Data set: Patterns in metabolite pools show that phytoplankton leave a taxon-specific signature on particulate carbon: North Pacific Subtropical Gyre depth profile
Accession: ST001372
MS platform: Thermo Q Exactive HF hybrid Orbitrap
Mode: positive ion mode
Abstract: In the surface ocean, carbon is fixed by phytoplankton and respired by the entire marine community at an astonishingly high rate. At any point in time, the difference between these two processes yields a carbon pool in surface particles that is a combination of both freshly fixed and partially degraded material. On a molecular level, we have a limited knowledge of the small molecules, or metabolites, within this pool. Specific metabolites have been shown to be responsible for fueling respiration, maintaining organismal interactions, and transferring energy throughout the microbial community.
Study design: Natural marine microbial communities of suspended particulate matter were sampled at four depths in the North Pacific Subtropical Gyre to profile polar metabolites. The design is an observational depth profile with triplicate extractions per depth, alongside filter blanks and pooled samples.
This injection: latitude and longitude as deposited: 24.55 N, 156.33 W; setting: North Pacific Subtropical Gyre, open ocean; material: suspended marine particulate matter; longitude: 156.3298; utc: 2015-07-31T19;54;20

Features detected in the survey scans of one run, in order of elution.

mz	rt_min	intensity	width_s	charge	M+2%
274.188	0.76	8.6e4	3	-	-
291.105	0.77	2.9e5	4	-	-
94.066	0.77	2.7e5	2	-	-
161.063	0.77	2.5e5	2	-	-
147.113	0.77	2.4e5	3	-	-
130.050	0.77	1.9e5	1	-	-
372.799	0.77	1.5e5	3	-	-
124.076	0.77	1.4e5	1	-	-
306.826	0.77	1.1e5	6	-	-
116.108	0.77	1.1e5	2	-	-
120.066	0.77	1.1e5	5	-	-
496.748	0.77	1.1e5	3	-	-
232.972	0.77	1.0e5	7	-	-
448.758	0.77	9.1e4	2	-	-
246.182	0.77	8.8e4	2	-	-
99.092	0.77	4.5e5	3	-	-
218.139	0.77	4.2e5	1	-	-
102.092	0.77	4.2e5	3	-	-
113.108	0.77	3.4e5	2	-	-
129.103	0.77	3.2e5	4	-	-
175.108	0.77	3.2e5	3	-	-
189.124	0.77	2.7e5	3	-	-
133.097	0.77	2.2e5	5	-	-
131.118	0.77	2.0e5	3	-	-
290.849	0.77	1.4e5	7	-	-
158.082	0.77	1.4e5	3	-	-
148.097	0.77	1.4e5	3	-	-
186.897	0.77	1.2e5	3	-	-
158.129	0.77	1.2e5	2	-	-
288.851	0.77	1.2e5	3	-	-
426.763	0.77	1.1e5	1	-	-
156.113	0.77	1.1e5	4	-	-
258.836	0.77	8.2e4	1	-	-
94.546	0.77	7.7e4	5	-	-
318.792	0.77	7.5e4	2	-	-
254.824	0.78	4.1e5	2	-	-
169.072	0.78	3.7e5	3	-	-
104.071	0.78	3.5e5	3	-	-
148.043	0.78	3.2e5	3	-	-
302.814	0.78	3.0e5	3	-	-
166.054	0.78	2.3e5	3	-	-
216.081	0.78	2.3e5	1	-	-
186.061	0.78	2.1e5	4	-	-
145.035	0.78	1.8e5	4	-	-
176.034	0.78	1.5e5	5	-	-
95.044	0.78	1.3e5	7	-	-
145.097	0.78	1.2e5	4	-	-
182.068	0.78	1.2e5	4	-	-
202.874	0.78	1.2e5	3	-	-
191.054	0.78	1.1e5	2	-	-
348.807	0.78	9.1e4	6	-	-
213.036	0.78	9.1e4	1	-	-
294.188	0.79	4.2e5	2	-	-
113.071	0.79	2.9e5	6	-	-
244.856	0.79	2.5e5	3	-	-
360.773	0.79	2.3e5	2	-	-
300.817	0.79	2.2e5	3	-	-
258.818	0.79	2.2e5	8	-	-
260.936	0.79	2.2e5	7	-	-
382.767	0.79	1.9e5	3	-	-
368.805	0.79	1.9e5	3	-	-
304.811	0.79	1.8e5	2	-	-
127.033	0.79	1.7e5	1	-	-
362.770	0.79	1.7e5	2	-	-
120.102	0.79	1.6e5	3	-	-
262.933	0.79	1.6e5	6	-	-
428.761	0.79	1.5e5	2	-	-
101.108	0.79	1.3e5	4	-	-
237.920	0.79	1.3e5	7	-	-
358.776	0.79	1.3e5	2	-	-
219.134	0.79	1.3e5	2	-	-
380.770	0.79	1.2e5	2	-	-
418.732	0.79	1.2e5	3	-	-
248.953	0.79	1.2e5	7	-	-
430.758	0.79	1.2e5	2	-	-
336.860	0.79	1.1e5	8	-	-
246.853	0.79	1.1e5	2	-	-
440.727	0.79	1.1e5	2	-	-
200.859	0.79	1.1e5	6	-	-
326.806	0.79	1.1e5	2	-	-
420.729	0.79	1.1e5	1	-	-
221.942	0.79	9.8e4	17	-	-
304.829	0.79	9.7e4	6	-	-
153.077	0.79	9.7e4	2	-	-
239.917	0.79	9.5e4	7	-	-
257.985	0.79	9.4e4	5	-	-
223.940	0.79	8.0e4	19	-	-
140.119	0.79	7.5e4	5	-	-
178.030	0.79	7.5e4	2	-	-
150.059	0.79	6.1e4	1	-	-
173.126	0.79	3.2e5	1	-	-
258.481	0.79	1.4e5	2	-	-
176.066	0.80	3.2e5	2	-	-
110.072	0.80	7.0e4	5	-	-
304.923	0.80	2.4e5	1	-	-
248.961	0.80	1.8e5	1	-	-
306.920	0.80	1.5e5	1	-	-
194.650	0.80	1.2e5	2	-	-
284.925	0.80	1.2e5	2	-	-
213.135	0.80	1.2e5	2	-	-
350.916	0.80	1.1e5	1	-	-
233.150	0.80	1.1e5	2	-	-
174.118	0.80	7.9e4	5	-	-
156.077	0.80	6.5e4	5	-	-
184.980	0.81	4.4e5	2	-	-
208.653	0.81	4.3e5	2	2	-
298.097	0.81	4.1e5	1	-	-
182.030	0.81	3.5e5	2	-	-
399.145	0.81	3.3e5	1	-	-
162.998	0.81	3.1e5	1	-	-
127.073	0.81	3.1e5	2	-	-
223.057	0.81	3.0e5	2	-	-
122.072	0.81	2.8e5	2	-	-
232.061	0.81	2.6e5	2	-	-
244.014	0.81	2.5e5	1	-	-
191.034	0.81	2.4e5	2	-	-
198.008	0.81	2.4e5	2	-	-
200.041	0.81	2.0e5	2	-	-
282.928	0.81	1.7e5	1	-	-
156.984	0.81	1.7e5	5	-	-
215.648	0.81	1.7e5	1	-	-
185.049	0.81	1.6e5	1	-	-
300.036	0.81	1.6e5	1	-	-
242.939	0.81	1.6e5	2	-	-
180.070	0.81	1.5e5	1	-	-
338.950	0.81	1.5e5	1	-	-
148.061	0.81	1.4e5	2	-	-
243.060	0.81	1.4e5	1	-	-
208.065	0.81	1.3e5	1	-	-
221.081	0.81	1.3e5	1	-	-
260.946	0.81	1.3e5	1	-	-
179.017	0.81	1.2e5	1	-	-
188.053	0.81	1.2e5	1	-	-
100.113	0.81	1.2e5	2	-	-
199.132	0.81	1.2e5	2	-	-
209.045	0.81	1.2e5	2	-	-
246.011	0.81	1.2e5	1	-	-
166.087	0.81	1.1e5	3	-	-
165.051	0.81	1.1e5	3	-	-
146.093	0.81	1.1e5	3	-	-
290.007	0.81	1.1e5	1	-	-
157.054	0.81	1.0e5	1	-	-
266.075	0.81	1.0e5	1	-	-
260.161	0.81	1.0e5	2	-	-
128.082	0.81	8.1e4	5	-	-
252.169	0.81	7.5e4	1	-	-
106.050	0.81	7.0e4	6	-	-
115.958	0.81	6.2e4	2	-	-
229.043	0.81	4.5e5	2	-	-
208.530	0.81	4.4e5	1	-	-
145.109	0.81	3.1e5	2	-	-
234.539	0.81	2.9e5	2	-	-
215.042	0.81	2.8e5	2	-	-
142.008	0.81	2.6e5	7	-	-
449.994	0.81	2.5e5	2	-	-
214.026	0.81	2.5e5	2	-	-
217.535	0.81	2.3e5	1	-	-
244.093	0.81	1.9e5	2	-	-
216.519	0.81	1.9e5	2	-	-
99.980	0.81	1.8e5	8	-	-
237.032	0.81	1.8e5	2	-	-
454.979	0.81	1.7e5	2	-	-
438.028	0.81	1.7e5	2	-	-
411.067	0.81	1.7e5	2	-	-
183.034	0.81	1.7e5	6	-	-
160.018	0.81	1.4e5	7	-	-
137.998	0.81	1.3e5	11	-	-
443.013	0.81	1.3e5	2	-	-
416.045	0.81	1.1e5	2	-	-
223.031	0.81	1.1e5	1	-	-
416.053	0.81	1.0e5	1	-	-
215.089	0.81	9.9e4	3	-	-
126.067	0.81	9.3e4	2	-	-
175.913	0.81	7.8e4	4	-	-
172.108	0.81	6.5e4	6	-	-
154.098	0.81	6.4e4	5	-	-
339.997	0.81	6.3e4	1	-	-
213.124	0.82	2.8e5	3	-	-
123.055	0.82	1.2e5	3	-	-
173.916	0.82	1.1e5	6	-	-
145.001	0.82	8.4e4	5	-	-
128.951	0.82	5.4e4	4	-	-
136.001	0.82	3.2e5	12	-	-
294.783	0.82	2.1e5	5	-	-
290.788	0.82	1.8e5	4	-	-
157.939	0.82	1.3e5	5	-	-
236.824	0.82	1.1e5	6	-	-
354.738	0.82	1.0e5	4	-	-
344.722	0.82	9.4e4	2	-	-
200.963	0.82	8.9e4	6	-	-
190.848	0.82	8.1e4	7	-	-
366.722	0.82	6.7e4	4	-	-
193.021	0.82	6.1e4	1	-	-
279.865	0.82	5.7e4	4	-	-
178.865	0.82	5.6e4	4	-	-
199.988	0.82	4.7e4	3	-	-
314.780	0.83	2.3e5	5	-	-
119.988	0.83	2.1e5	8	-	-
234.827	0.83	2.1e5	7	-	-
251.940	0.83	2.0e5	4	-	-
352.741	0.83	1.9e5	4	-	-
312.783	0.83	1.5e5	4	-	-
374.736	0.83	1.3e5	4	-	-
250.804	0.83	1.2e5	7	-	-
224.877	0.83	1.1e5	6	-	-
408.703	0.83	9.2e4	4	-	-
308.763	0.83	9.0e4	6	-	-
296.780	0.83	8.7e4	4	-	-
420.729	0.83	6.4e4	4	-	-
313.911	0.83	6.3e4	4	-	-
261.891	0.83	6.0e4	4	-	-
194.060	0.83	6.0e4	4	-	-
177.946	0.83	6.0e4	5	-	-
339.069	0.83	5.9e4	5	-	-
192.882	0.83	5.9e4	4	-	-
267.918	0.83	5.4e4	3	-	-
524.621	0.83	4.7e4	3	-	-
154.990	0.83	3.0e5	8	-	-
109.077	0.83	1.8e5	7	-	-
110.021	0.83	1.3e5	7	-	-
144.113	0.83	9.6e4	6	-	-
338.797	0.83	9.2e4	6	-	-
194.879	0.83	6.7e4	4	-	-
180.062	0.83	6.3e4	5	-	-
230.150	0.83	6.2e4	2	-	-
166.917	0.83	5.8e4	16	-	-
171.006	0.83	5.7e4	4	-	-
158.093	0.83	5.4e4	3	-	-
196.108	0.83	4.8e4	2	-	-
292.785	0.84	2.9e5	5	-	-
350.744	0.84	2.1e5	5	-	-
280.838	0.84	1.8e5	5	-	-
268.872	0.84	1.8e5	4	-	-
372.739	0.84	1.7e5	4	-	-
232.830	0.84	1.5e5	5	-	-
176.868	0.84	1.4e5	6	-	-
174.871	0.84	1.4e5	6	-	-
198.965	0.84	1.2e5	6	-	-
282.835	0.84	1.2e5	4	-	-
430.698	0.84	1.2e5	6	-	-
159.936	0.84	1.1e5	6	-	-
217.895	0.84	1.1e5	6	-	-
348.747	0.84	1.0e5	6	-	-
215.897	0.84	1.0e5	4	-	-
410.700	0.84	9.6e4	3	-	-
340.794	0.84	9.3e4	4	-	-
248.807	0.84	9.3e4	6	-	-
275.853	0.84	9.0e4	4	-	-
370.742	0.84	8.7e4	4	-	-
192.846	0.84	8.4e4	6	-	-
316.978	0.84	8.0e4	4	-	-
175.949	0.84	7.9e4	6	-	-
261.145	0.84	7.6e4	3	-	-
226.891	0.84	7.4e4	18	-	-
290.867	0.84	7.3e4	4	-	-
310.760	0.84	7.2e4	4	-	-
394.819	0.84	7.1e4	7	-	-
273.856	0.84	6.8e4	4	-	-
490.653	0.84	6.8e4	4	-	-
284.850	0.84	6.7e4	4	-	-
412.697	0.84	6.7e4	3	-	-
306.766	0.84	6.7e4	3	-	-
231.875	0.84	6.5e4	3	-	-
152.119	0.84	6.3e4	3	-	-
428.700	0.84	6.3e4	3	-	-
233.872	0.84	6.1e4	3	-	-
398.753	0.84	6.0e4	4	-	-
167.129	0.84	6.0e4	3	-	-
526.618	0.84	5.9e4	3	-	-
434.692	0.84	5.8e4	3	-	-
302.917	0.84	5.8e4	3	-	-
406.706	0.84	5.6e4	2	-	-
376.733	0.84	5.6e4	3	-	-
166.046	0.84	5.5e4	3	-	-
245.936	0.84	5.3e4	4	-	-
292.846	0.84	5.2e4	3	-	-
444.746	0.84	5.0e4	2	-	-
340.776	0.84	5.0e4	3	-	-
470.656	0.84	4.9e4	3	-	-
243.001	0.84	4.8e4	3	-	-
300.877	0.84	4.4e4	2	-	-
104.908	0.84	4.3e4	5	-	-
222.879	0.85	3.2e5	11	-	-
114.067	0.85	1.8e5	6	-	-
316.777	0.85	1.5e5	6	-	-
171.993	0.85	9.3e4	4	-	-
297.933	0.85	8.0e4	5	-	-
304.914	0.85	7.3e4	3	-	-
150.103	0.85	7.1e4	3	-	-
321.846	0.85	6.8e4	5	-	-
396.816	0.85	6.5e4	4	-	-
281.898	0.85	5.9e4	3	-	-
201.124	0.85	5.8e4	1	-	-
135.003	0.85	5.8e4	2	-	-
154.014	0.85	5.8e4	2	-	-
338.857	0.85	5.7e4	3	-	-
194.118	0.85	5.4e4	3	-	-
174.954	0.85	5.3e4	4	-	-
194.041	0.85	5.0e4	3	-	-
101.977	0.85	4.7e4	3	-	-
169.145	0.85	4.5e4	2	-	-
169.066	0.85	4.4e4	3	-	-
124.087	0.85	4.2e5	5	-	-
130.098	0.85	4.1e5	2	-	-
98.072	0.85	3.8e5	6	-	-
102.056	0.85	3.4e5	1	-	-
105.004	0.85	3.2e5	1	-	-
98.061	0.85	3.0e5	1	-	-
156.014	0.85	2.4e5	2	-	-
119.082	0.85	2.1e5	5	-	-
142.098	0.85	1.7e5	6	-	-
117.066	0.85	1.7e5	4	-	-
128.107	0.85	1.5e5	217	-	-
97.065	0.85	1.3e5	2	-	-
112.087	0.85	1.3e5	3	-	-
186.113	0.85	1.2e5	4	-	-
125.071	0.85	1.2e5	4	-	-
97.029	0.85	1.2e5	4	-	-
204.957	0.85	1.1e5	2	-	-
114.055	0.85	1.1e5	2	-	-
96.081	0.85	8.7e4	3	-	-
139.098	0.85	8.6e4	5	-	-
195.088	0.85	7.7e4	5	-	-
194.929	0.85	6.7e4	3	-	-
246.853	0.85	5.6e4	3	-	-
133.061	0.85	4.6e4	2	-	-
140.082	0.86	2.8e5	6	-	-
103.087	0.86	2.7e5	5	-	-
129.066	0.86	2.0e5	4	-	-
100.088	0.86	1.5e5	8	-	-
166.054	0.86	6.6e4	2	-	-
170.093	0.86	6.5e4	3	-	-
210.914	0.86	5.9e4	18	-	-
226.992	0.86	5.5e4	3	-	-
228.924	0.86	1.7e5	25	-	-
142.054	0.86	5.1e4	2	-	-
145.061	0.86	5.0e4	2	-	-
139.036	0.86	4.3e4	2	-	-
166.121	0.87	1.3e5	3	-	-
391.033	0.87	8.8e4	3	-	-
168.088	0.87	6.2e4	1	-	-
369.051	0.88	1.5e5	3	-	-
168.102	0.88	8.4e4	4	-	-
118.972	0.88	4.9e4	13	-	-
270.929	0.88	4.9e4	3	-	-
300.075	0.88	3.9e4	2	-	-
180.002	0.88	3.4e4	2	-	-
144.605	0.89	2.2e5	2	-	-
199.170	0.89	9.3e4	86	-	-
111.117	0.89	5.0e4	5	-	-
143.107	0.89	4.2e4	2	-	-
212.074	0.89	2.8e5	153	-	-
219.048	0.89	1.6e5	4	-	-
195.025	0.89	1.4e5	6	-	-
223.064	0.89	1.1e5	10	-	-
218.139	0.89	7.3e4	2	-	-
181.126	0.89	7.0e4	2	-	-
161.096	0.89	5.6e4	5	-	-
249.185	0.89	4.6e4	1	-	-
211.003	0.89	4.0e4	2	-	-
228.135	0.90	4.4e5	1	-	-
131.071	0.90	3.9e5	2	-	-
190.144	0.90	3.9e5	2	-	-
154.077	0.90	3.9e5	1	-	-
189.074	0.90	3.4e5	1	-	-
172.133	0.90	3.3e5	2	-	-
251.653	0.90	2.9e5	2	-	-
307.084	0.90	2.8e5	1	-	-
246.156	0.90	1.4e5	2	-	-
125.079	0.90	1.1e5	1	-	-
194.632	0.90	7.4e4	2	-	-
238.148	0.90	6.3e4	1	-	-
287.177	0.90	5.6e4	1	-	-
262.151	0.90	5.1e4	1	-	-
144.138	0.90	4.6e4	2	-	-
229.072	0.90	3.9e4	4	-	-
392.035	0.90	3.6e5	1	-	-
244.130	0.90	3.4e5	1	-	-
182.118	0.90	2.8e5	2	-	-
212.129	0.90	2.6e5	2	-	-
222.656	0.90	2.5e5	3	2	-
215.042	0.90	2.4e5	1	-	-
250.094	0.90	2.3e5	1	-	-
133.099	0.90	2.2e5	2	-	-
245.156	0.90	2.2e5	2	-	-
102.128	0.90	2.1e5	1	-	-
332.076	0.90	1.8e5	1	-	-
169.097	0.90	1.6e5	1	-	-
226.550	0.90	1.5e5	2	-	-
208.635	0.90	1.5e5	2	-	-
206.037	0.90	1.5e5	1	-	-
416.046	0.90	1.3e5	1	-	-
232.141	0.90	1.2e5	2	-	-
258.187	0.90	1.0e5	2	-	-
230.150	0.90	1.0e5	3	-	-
206.076	0.90	9.2e4	1	-	-
252.151	0.90	8.2e4	2	-	-
201.639	0.90	8.1e4	2	-	-
203.007	0.90	7.9e4	1	-	-
449.994	0.90	7.7e4	1	-	-
